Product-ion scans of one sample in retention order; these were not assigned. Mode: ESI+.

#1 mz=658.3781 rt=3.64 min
# m/z,Int.
70.0299,11
120.0528,11
169.1109,7
183.1280,7
195.0931,7
211.1255,8
217.1150,9
245.0977,100
246.1014,12
308.1853,7
342.1714,23
427.2651,10
455.2614,20
472.2876,9
486.2673,7
583.3226,37
584.3259,14
638.3518,8

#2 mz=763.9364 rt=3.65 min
# m/z,Int.
70.0299,8
86.0639,4
126.0280,4
183.1281,21
189.0666,10
195.0925,4
211.1258,18
263.1247,30
264.1268,6
308.1841,4
360.1831,100
361.1862,23
382.1638,4
707.3927,39
707.8954,36
708.3954,17
708.8969,6
763.9372,16

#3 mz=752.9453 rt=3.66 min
# m/z,Int.
70.0300,3
183.1283,2
195.0930,3
197.1089,3
211.1256,3
263.1246,36
264.1278,6
308.1850,2
360.1827,100
361.1859,25
362.1886,3
459.2554,3
537.3007,2
638.3517,4
751.4385,5

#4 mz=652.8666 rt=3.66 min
# m/z,Int.
116.0421,41
169.1113,54
197.1084,19
226.1017,21
227.0852,26
245.1026,24
310.1279,39
342.1715,48
381.2052,54
409.2015,100
410.2045,23
427.2648,18
455.2604,48
480.2776,20
508.2735,66
509.2777,21
583.3229,70
584.3248,24

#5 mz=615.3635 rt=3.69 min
# m/z,Int.
70.0305,45
86.0638,30
116.0422,98
120.0532,48
169.1108,27
183.1288,32
195.0935,26
211.1253,37
217.1161,44
226.1010,30
227.0854,48
245.1130,43
308.1851,30
342.1711,100
427.2663,43
455.2611,79
583.3237,67
584.3237,33

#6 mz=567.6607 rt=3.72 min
# m/z,Int.
70.0301,21
86.0639,27
118.0580,15
169.1115,100
170.1152,11
183.1283,17
197.1090,29
231.1535,29
241.0658,11
338.1246,42
404.7210,12
409.2028,31
410.2052,9
437.1973,40
438.2010,10
510.8001,18
511.3031,14
550.2849,9

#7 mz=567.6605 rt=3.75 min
# m/z,Int.
70.0301,20
86.0638,31
118.0583,19
169.1112,100
170.1140,12
183.1277,16
197.1084,28
231.1534,34
241.0657,12
338.1239,45
339.1282,10
404.7197,13
409.2014,32
410.2046,11
437.1973,42
438.1988,10
510.7996,19
511.3005,14

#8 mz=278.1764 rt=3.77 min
# m/z,Int.
91.0223,48
105.0401,53
115.0255,13
117.0416,67
129.0430,23
155.0614,36
178.0560,31
179.0637,40
191.0652,100
192.0711,28
193.0800,18
203.0662,36
204.0734,33
205.0816,60
217.0832,14
218.0909,74
233.1157,69
278.1764,27

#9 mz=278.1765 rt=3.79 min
# m/z,Int.
91.0225,47
105.0400,55
115.0259,14
117.0416,67
129.0426,26
155.0615,45
178.0562,28
179.0635,36
191.0649,100
192.0708,28
193.0805,16
203.0666,35
204.0736,34
205.0817,56
217.0830,14
218.0908,70
233.1154,66
278.1765,28

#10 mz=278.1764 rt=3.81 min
# m/z,Int.
91.0224,48
105.0401,55
115.0260,15
117.0417,64
129.0428,21
155.0613,36
178.0559,29
179.0638,34
191.0651,100
192.0713,25
193.0801,16
203.0663,34
204.0738,34
205.0819,48
217.0833,14
218.0911,67
233.1155,57
278.1768,21

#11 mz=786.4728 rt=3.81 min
# m/z,Int.
70.0300,25
86.0639,47
183.1283,54
211.1251,61
231.1538,100
232.1568,15
280.1526,28
324.2176,32
393.2421,50
421.2379,34
441.3020,57
478.2625,43
552.3188,20
566.3168,31
566.8213,22
614.8451,26
615.3452,21
671.3892,16

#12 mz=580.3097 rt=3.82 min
# m/z,Int.
70.0301,57
86.0637,49
110.0424,21
118.0584,16
120.0521,20
129.0763,30
136.0493,20
169.1111,73
183.1279,17
195.0568,15
197.1081,30
213.0680,14
226.1386,24
229.1367,92
231.1537,26
239.1225,58
263.1237,100
424.2062,18

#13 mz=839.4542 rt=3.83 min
# m/z,Int.
169.1112,27
227.0856,29
263.1276,16
310.1288,21
340.1761,13
381.2052,35
409.2010,91
410.2050,22
455.2590,17
480.2777,25
489.2344,30
508.2728,100
509.2754,31
583.3232,54
584.3244,19
607.3446,37
608.3472,14
809.4229,12

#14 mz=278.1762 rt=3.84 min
# m/z,Int.
91.0223,48
105.0403,62
115.0247,20
117.0416,57
129.0430,24
155.0614,41
178.0563,36
179.0645,30
191.0657,100
192.0708,26
203.0664,29
204.0728,37
205.0584,18
205.0807,54
218.0919,66
233.1143,58
251.0652,16
278.1763,20

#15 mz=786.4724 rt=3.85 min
# m/z,Int.
70.0297,39
86.0640,67
120.0528,31
155.0568,26
183.1283,61
189.0669,86
211.1261,68
229.1376,34
231.1534,100
263.1244,44
280.1523,34
324.2189,32
353.2202,39
360.1835,55
393.2452,29
421.2379,33
441.3026,53
478.2606,44

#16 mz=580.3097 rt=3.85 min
# m/z,Int.
70.0298,37
86.0641,42
110.0422,38
120.0538,24
129.0756,22
136.0484,12
169.1109,60
171.0543,15
195.0550,12
197.1083,21
226.1370,29
229.1354,19
239.1216,15
263.1240,100
264.1266,13
266.1464,16
326.1595,18
577.3309,17

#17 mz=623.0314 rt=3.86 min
# m/z,Int.
189.0661,22
269.9224,5
289.9297,7
290.9153,6
331.9422,13
351.9499,10
353.9465,5
393.9630,23
413.9696,14
415.9667,13
455.9824,20
457.9785,6
475.9892,21
477.9846,40
540.0034,100
541.0074,10
558.0142,33
623.0312,91

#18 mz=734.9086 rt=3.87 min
# m/z,Int.
70.0298,5
86.0283,7
86.0633,12
120.0522,9
169.1113,5
171.0535,5
189.0661,100
190.0696,11
227.0855,9
263.1247,11
284.1122,5
342.1674,5
488.2481,5
567.3169,6
573.3400,6
583.3223,7
601.3332,6
680.3986,10

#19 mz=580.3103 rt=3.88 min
# m/z,Int.
70.0295,32
86.0636,32
110.0414,29
120.0528,21
129.0755,25
136.0489,13
155.0583,14
166.0627,15
169.1105,52
171.0542,11
197.1088,19
217.1160,15
226.1383,27
263.1239,100
264.1264,19
266.1466,12
526.2450,13
577.3309,16

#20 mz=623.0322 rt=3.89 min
# m/z,Int.
171.0539,6
189.0665,18
269.9226,5
289.9297,9
290.9142,5
331.9434,15
351.9495,9
393.9622,27
413.9701,17
415.9654,16
455.9825,21
457.9802,7
475.9888,25
477.9851,42
540.0029,100
541.0042,10
558.0140,34
623.0317,84

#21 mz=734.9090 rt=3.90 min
# m/z,Int.
70.0305,8
86.0276,7
86.0642,15
120.0535,11
129.0760,5
143.0918,6
155.0575,5
169.1115,6
171.0534,10
189.0661,100
190.0699,11
197.1076,7
199.0876,6
229.1361,7
263.1254,12
284.1094,5
644.0093,10
680.4021,8

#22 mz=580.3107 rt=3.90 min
# m/z,Int.
70.0302,24
86.0640,22
110.0415,27
120.0530,25
129.0753,26
136.0498,15
166.0620,11
169.1107,38
197.1089,16
209.0742,11
217.1154,17
226.1370,18
263.1241,100
264.1249,12
266.1467,15
326.1581,18
526.2390,12
577.3311,14

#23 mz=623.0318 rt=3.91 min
# m/z,Int.
189.0666,10
269.9225,5
289.9300,9
331.9432,13
351.9503,10
353.9473,5
373.9577,6
393.9629,27
413.9699,18
415.9655,16
455.9821,21
457.9789,6
475.9895,25
477.9850,41
540.0039,100
541.0057,9
558.0146,34
623.0323,87

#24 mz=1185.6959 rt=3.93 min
# m/z,Int.
284.1827,11
318.1341,16
369.2786,12
431.2219,18
488.2464,18
573.3383,32
601.3348,57
602.3362,19
714.4218,18
771.4446,13
789.4166,85
790.4200,35
827.5070,20
884.5289,23
997.6155,59
998.6194,33
999.6233,15
1185.6941,100

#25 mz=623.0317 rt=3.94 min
# m/z,Int.
125.9643,5
189.0665,17
269.9236,6
289.9307,8
331.9438,13
351.9499,11
393.9634,23
395.9587,5
413.9700,16
415.9659,14
455.9822,22
457.9781,6
475.9895,22
477.9851,39
540.0036,100
541.0060,10
558.0149,33
623.0315,88

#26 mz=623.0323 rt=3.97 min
# m/z,Int.
189.0663,18
269.9224,6
289.9298,9
331.9429,15
351.9500,10
353.9456,5
373.9572,5
393.9626,27
413.9694,17
415.9649,16
455.9814,22
457.9774,7
475.9890,25
477.9843,43
540.0036,100
541.0046,9
558.0143,31
623.0316,86

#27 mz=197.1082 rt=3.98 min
# m/z,Int.
70.0303,29
72.0456,16
79.0209,7
98.0290,41
98.9441,19
100.0463,10
124.0838,50
132.9327,9
136.9928,8
141.1152,15
148.9823,7
152.0848,9
153.0431,13
154.0487,100
155.0546,10
169.1103,32
195.0925,9
197.1097,39

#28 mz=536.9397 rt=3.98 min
# m/z,Int.
70.0298,34
84.0478,21
86.0638,13
110.0411,18
120.0529,21
129.0761,45
136.0497,27
143.0918,14
169.1109,26
171.0539,13
197.1086,15
217.1143,22
226.1368,17
240.1196,13
263.1244,100
264.1279,14
389.1773,13
535.3200,24

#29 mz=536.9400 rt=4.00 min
# m/z,Int.
70.0302,34
84.0475,24
86.0634,14
116.0428,15
120.0535,27
129.0750,34
136.0495,22
155.0566,19
169.1118,32
197.1091,17
217.1148,21
226.1362,23
240.1180,13
263.1237,100
264.1282,20
326.1604,16
389.1781,21
535.3201,31

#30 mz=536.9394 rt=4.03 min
# m/z,Int.
70.0302,42
84.0475,23
110.0414,12
116.0424,17
120.0520,28
129.0751,46
136.0491,27
169.1115,27
197.1088,19
217.1158,18
226.1371,34
240.1171,19
263.1237,100
264.1279,16
326.1566,20
389.1794,17
534.3117,12
535.3216,33

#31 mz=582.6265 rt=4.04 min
# m/z,Int.
70.0298,24
86.0644,17
110.0414,32
120.0532,23
129.0752,25
136.0499,13
155.0596,12
166.0625,12
169.1101,36
171.0539,14
197.1077,15
226.1369,18
263.1239,100
264.1255,16
266.1470,19
326.1638,14
579.3510,17
580.3528,12

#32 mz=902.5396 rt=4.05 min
# m/z,Int.
86.0638,5
120.0524,8
171.0541,12
171.0904,4
228.1160,5
239.1595,7
279.1581,17
313.2124,8
318.1323,18
341.2089,22
342.2109,6
352.2479,5
426.3012,21
449.2335,100
450.2377,28
454.2953,9
562.3215,5
902.5386,27

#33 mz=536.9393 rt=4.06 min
# m/z,Int.
70.0299,43
84.0471,21
86.0272,13
120.0522,34
129.0755,58
136.0499,23
166.0626,17
169.1109,39
171.0528,14
197.1070,17
217.1145,22
226.1368,37
240.1182,13
263.1244,100
264.1284,21
326.1572,16
389.1799,18
535.3192,42

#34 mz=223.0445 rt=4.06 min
# m/z,Int.
73.0118,8
150.9991,11
162.9464,6
169.0119,5
178.9405,4
180.9570,4
189.0022,7
190.9798,64
191.9817,8
192.9800,9
194.9766,4
196.9570,6
198.9672,4
207.0137,70
208.0125,8
208.9931,100
209.9928,17
210.9891,8

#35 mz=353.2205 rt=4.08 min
# m/z,Int.
84.0468,4
110.0418,11
119.0606,4
129.0755,8
130.9732,6
136.0483,5
139.0842,4
156.0569,5
161.0728,7
188.0639,9
203.0878,10
235.1544,11
259.1547,37
310.2617,5
333.1952,5
335.2115,11
351.2039,31
353.2187,100

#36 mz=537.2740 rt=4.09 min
# m/z,Int.
70.0298,51
84.0477,20
86.0642,12
115.0590,14
116.0424,14
120.0531,26
129.0745,44
136.0500,28
169.1102,28
197.1086,13
217.1152,21
226.1361,35
245.1132,20
263.1236,100
264.1255,17
326.1567,12
389.1766,16
535.3232,22

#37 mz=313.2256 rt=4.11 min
# m/z,Int.
81.0370,13
83.0520,9
91.0223,10
93.0388,13
95.0538,14
99.0489,12
107.0563,10
109.0729,13
121.0745,10
127.0847,15
131.0592,11
133.0741,12
135.0903,15
141.1025,100
151.0879,10
153.1042,14
163.0881,25
277.2014,19

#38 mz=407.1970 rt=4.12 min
# m/z,Int.
70.0302,2
84.0483,2
110.0408,4
120.0538,5
129.0745,2
130.9767,2
136.0486,3
156.0511,2
170.0334,2
211.1251,5
231.1059,2
263.0674,7
264.0686,2
351.1300,13
352.1397,3
405.2157,3
405.2508,2
407.1957,100

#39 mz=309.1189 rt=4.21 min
# m/z,Int.
81.0385,6
93.0386,6
95.0552,6
98.0287,6
98.9462,7
107.0173,6
115.0076,6
117.0413,6
119.0566,8
121.0382,7
121.0715,5
130.9741,9
145.0760,7
148.0582,5
148.9854,16
157.0793,5
168.0565,7
309.1196,100

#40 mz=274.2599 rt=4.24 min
# m/z,Int.
88.0425,8
95.0267,2
102.0612,4
106.0570,6
109.0714,2
110.0415,3
130.9756,5
131.0597,2
145.0746,3
155.0609,3
160.0548,2
166.9997,2
191.0654,3
203.0670,2
233.1121,3
256.2473,22
257.2512,4
274.2598,100

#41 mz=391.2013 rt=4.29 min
# m/z,Int.
110.0407,6
112.0557,2
115.0579,2
120.0519,3
129.0754,2
130.9766,5
136.0506,2
143.0559,2
148.9891,3
159.0653,2
171.0516,2
196.0755,2
197.1099,5
209.0441,3
261.1488,3
303.1106,2
389.2146,17
391.2014,100

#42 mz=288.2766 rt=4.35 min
# m/z,Int.
70.0291,5
81.0350,3
85.0661,3
88.0429,24
95.0531,3
106.0560,30
110.0411,5
113.0295,3
119.0568,4
121.0724,2
130.9745,4
148.9899,4
217.0307,2
242.2316,4
270.2637,3
288.2757,100

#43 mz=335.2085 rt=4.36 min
# m/z,Int.
81.0341,5
95.0520,7
109.0701,5
120.0521,5
124.0507,5
130.9755,9
148.9847,10
166.9977,8
169.0441,5
187.0652,6
303.1133,6
317.1980,8
333.1609,15
335.2093,100

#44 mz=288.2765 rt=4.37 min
# m/z,Int.
70.0286,8
81.0374,3
88.0431,20
93.0364,2
95.0540,3
106.0570,42
110.0428,3
113.0318,9
130.9747,6
145.0260,2
148.9918,6
270.2610,3
288.2762,100

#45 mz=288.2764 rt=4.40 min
# m/z,Int.
70.0299,6
84.0491,3
88.0433,33
106.0559,41
110.0416,8
113.0300,6
118.0534,4
120.0559,4
121.0737,5
130.9751,6
134.9658,3
270.2595,3
288.2771,100

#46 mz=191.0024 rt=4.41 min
# m/z,Int.
98.9451,33
100.9612,6
106.0357,5
112.9635,8
116.9550,10
130.9735,21
134.0340,63
148.9891,12
150.0311,28
151.0378,100
166.0650,12
167.0002,6
179.0724,18

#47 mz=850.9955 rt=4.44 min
# m/z,Int.
70.0299,15
86.0642,38
169.1108,52
183.1284,30
211.1261,29
231.1524,47
263.1248,16
324.2188,15
338.1239,44
409.2041,40
437.1989,100
438.2021,21
441.3046,29
522.2842,18
550.2849,53
607.3095,15
630.8330,13
847.8990,18

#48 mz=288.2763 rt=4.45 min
# m/z,Int.
70.0305,7
88.0441,9
105.0389,5
106.0572,11
110.0422,4
113.0322,8
120.0529,6
130.9749,12
136.0565,5
148.9880,8
270.2632,21
288.2757,100

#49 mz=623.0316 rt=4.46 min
# m/z,Int.
269.9221,5
289.9318,8
290.9137,5
291.9251,5
331.9434,13
351.9511,9
393.9628,26
395.9592,5
413.9707,17
415.9658,15
455.9825,21
457.9776,6
475.9886,25
477.9853,42
540.0034,100
541.0065,10
558.0142,33
623.0314,86

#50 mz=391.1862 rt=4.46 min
# m/z,Int.
130.9740,4
154.9930,7
181.0464,5
211.0596,34
212.0619,6
227.0556,8
303.0957,4
318.1178,18
335.1216,21
336.1211,4
359.1586,56
360.1617,17
361.1598,4
374.1825,100
375.1861,30
376.1830,5
389.2141,8
391.1866,97

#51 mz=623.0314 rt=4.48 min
# m/z,Int.
125.9644,5
269.9227,5
287.9347,5
289.9304,8
331.9434,14
351.9505,10
393.9630,25
395.9591,5
413.9696,15
415.9650,15
455.9824,21
457.9793,6
475.9899,21
477.9849,38
540.0034,100
541.0049,9
558.0149,33
623.0318,82

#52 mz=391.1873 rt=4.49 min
# m/z,Int.
70.0292,7
110.0416,13
120.0546,6
130.9753,8
154.9944,7
181.0475,7
195.0257,6
211.0588,40
227.0568,7
318.1149,8
335.1211,22
359.1574,42
360.1646,11
374.1832,100
375.1861,29
376.1895,7
389.2136,10
391.1868,91

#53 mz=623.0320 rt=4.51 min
# m/z,Int.
125.9645,5
289.9298,8
290.9131,5
331.9433,14
351.9495,10
353.9471,6
373.9563,5
393.9621,28
413.9700,16
415.9654,17
455.9823,20
457.9768,7
475.9890,26
477.9846,42
540.0036,100
541.0063,9
558.0144,34
623.0309,81

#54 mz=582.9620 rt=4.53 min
# m/z,Int.
70.0304,4
110.0422,6
119.0575,4
129.0744,4
136.0515,2
139.0082,3
155.0584,3
169.1114,3
226.1376,4
263.1244,15
264.1292,4
273.0946,2
283.0060,3
437.1871,100
438.1916,16
439.1942,3
489.1324,2
558.0114,5

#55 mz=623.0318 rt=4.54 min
# m/z,Int.
269.9237,4
289.9302,6
291.9245,4
331.9434,12
351.9502,9
353.9455,5
373.9546,5
393.9633,21
413.9698,15
415.9658,13
455.9825,18
457.9786,6
475.9897,21
477.9846,37
540.0035,100
541.0049,9
558.0143,30
623.0311,88

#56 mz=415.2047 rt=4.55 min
# m/z,Int.
91.0225,4
107.0557,10
117.0408,3
119.0574,100
120.0606,11
135.0544,12

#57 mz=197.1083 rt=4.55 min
# m/z,Int.
70.0304,32
72.0462,22
98.0295,48
98.9443,22
100.0465,10
116.9570,15
121.0004,21
124.0837,56
132.9304,10
136.9917,7
141.1129,13
148.9901,7
150.9459,8
153.0409,15
154.0494,100
155.0540,13
169.1105,32
197.1086,29

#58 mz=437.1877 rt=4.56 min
# m/z,Int.
70.0297,1
110.0415,1
120.0521,1
129.0743,2
130.9741,1
136.0517,1
229.1380,1
303.1075,2
375.1906,1
397.1728,10
398.1769,2
415.1845,1
435.2646,1
437.1870,100

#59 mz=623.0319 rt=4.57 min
# m/z,Int.
269.9225,5
289.9300,9
331.9434,14
333.9383,5
351.9506,9
353.9466,5
373.9566,5
393.9623,24
413.9702,15
415.9656,14
455.9819,19
457.9781,6
475.9882,23
477.9842,39
540.0034,100
541.0060,10
558.0145,33
623.0314,89

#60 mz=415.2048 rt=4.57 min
# m/z,Int.
91.0222,5
107.0562,9
119.0574,100
120.0601,12
135.0543,13
136.0578,2

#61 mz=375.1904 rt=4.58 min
# m/z,Int.
154.9919,5
179.0309,8
194.0558,2
195.0634,4
211.0599,19
212.0636,3
287.0970,4
302.1213,7
319.1246,11
320.1276,3
343.1625,62
344.1661,17
345.1625,3
358.1866,100
359.1900,28
360.1871,6
375.1901,98

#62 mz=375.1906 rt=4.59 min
# m/z,Int.
138.9954,3
154.9921,5
179.0310,11
194.0559,3
195.0634,6
211.0598,19
212.0638,3
287.0972,4
302.1212,8
315.1299,3
319.1248,11
343.1629,75
344.1663,21
345.1633,5
358.1868,100
359.1901,29
360.1870,7
375.1899,87

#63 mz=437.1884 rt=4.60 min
# m/z,Int.
70.0302,2
110.0422,3
129.0748,4
229.1377,3
358.1882,3
375.1903,8
376.1929,3
397.1727,100
398.1764,23
399.1725,5
415.1836,18
416.1893,4
421.1830,3
437.1869,12

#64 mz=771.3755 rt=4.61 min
# m/z,Int.
375.1897,2
397.1729,100
398.1764,28
399.1744,7
415.1841,17
416.1884,5

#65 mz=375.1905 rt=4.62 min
# m/z,Int.
126.9941,3
154.9922,6
179.0309,11
195.0638,5
211.0598,18
212.0639,3
287.0966,4
302.1214,8
315.1299,3
319.1249,12
320.1269,3
343.1627,76
344.1661,21
345.1628,5
358.1868,100
359.1901,28
360.1878,6
375.1900,85

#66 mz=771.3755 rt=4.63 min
# m/z,Int.
70.0299,4
110.0425,3
127.0580,3
129.0761,3
143.0583,4
143.0915,3
150.9793,4
155.0582,5
171.0530,6
189.0684,3
375.1852,4
397.1726,100
398.1764,33
399.1746,9
399.2449,3
401.2455,3
415.1850,16
416.1879,5

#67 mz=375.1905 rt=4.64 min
# m/z,Int.
138.9961,3
154.9919,7
179.0310,13
194.0549,4
195.0637,7
211.0604,18
212.0631,4
287.0957,6
302.1211,8
315.1309,4
319.1235,11
343.1627,80
344.1654,23
345.1625,5
358.1863,100
359.1902,31
360.1872,9
375.1897,81

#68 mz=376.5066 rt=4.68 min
# m/z,Int.
70.0300,5
98.9436,5
110.0415,11
120.0525,7
129.0760,4
130.9750,22
148.9860,10
154.9937,6
211.0604,23
223.0295,11
302.1209,7
318.2290,11
319.1261,13
343.1614,39
344.1688,6
358.1870,100
359.1914,12
360.1861,9

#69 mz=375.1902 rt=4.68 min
# m/z,Int.
120.0523,9
129.0769,10
130.9749,28
148.9886,14
154.9915,11
166.9976,9
195.0634,8
211.0621,12
223.0310,8
243.0393,8
287.0973,8
302.1229,9
343.1638,67
344.1650,22
358.1870,100
359.1869,25
360.1897,11
375.1891,85

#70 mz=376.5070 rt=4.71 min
# m/z,Int.
110.0428,17
120.0511,10
129.0756,25
130.9747,45
136.0504,8
148.9871,26
166.9992,12
211.0598,24
223.0312,27
318.2285,16
319.1250,21
320.1256,10
321.1204,11
337.1785,8
343.1627,28
344.1682,9
358.1874,100
359.1867,19

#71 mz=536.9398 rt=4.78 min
# m/z,Int.
70.0297,23
84.0481,16
110.0426,9
120.0519,9
129.0762,29
136.0485,10
155.0594,14
169.1111,22
226.1364,19
263.1232,54
264.1267,16
326.1581,9
389.1743,11
443.1717,11
461.1844,100
462.1893,13
479.1945,28
535.3296,10

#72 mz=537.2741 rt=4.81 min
# m/z,Int.
70.0298,22
84.0485,14
120.0533,12
129.0750,23
169.1106,10
197.1067,9
211.1239,8
226.1389,9
240.1167,14
263.1231,52
264.1235,8
326.1566,9
389.1797,14
443.1678,14
461.1828,100
462.1852,24
479.1962,20
534.3789,11

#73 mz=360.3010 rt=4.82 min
# m/z,Int.
95.0534,8
109.0704,7
114.0639,7
115.0602,5
132.0751,29
133.0757,5
148.9894,8
155.0580,6
243.0744,5
255.2157,100
256.2208,10
360.3015,8

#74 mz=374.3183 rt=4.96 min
# m/z,Int.
110.0418,5
112.9619,7
120.0515,8
129.0741,5
130.9757,18
148.9903,11
167.0013,9
223.0306,9
224.0326,5
255.2170,100
256.2182,22
318.2277,6
343.1622,6
358.1883,5

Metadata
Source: Staphylococcus sp.
MS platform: impact HD
Preparation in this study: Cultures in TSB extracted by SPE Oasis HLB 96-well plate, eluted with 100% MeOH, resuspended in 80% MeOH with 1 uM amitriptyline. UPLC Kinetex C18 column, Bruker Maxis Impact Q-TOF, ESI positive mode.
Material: culture extract of skin isolate
Medium: TSB
Extract: SPE HLB, 100% MeOH elution
Setting: human skin isolate
Data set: Human Skin Microbiome Isolates
Keywords: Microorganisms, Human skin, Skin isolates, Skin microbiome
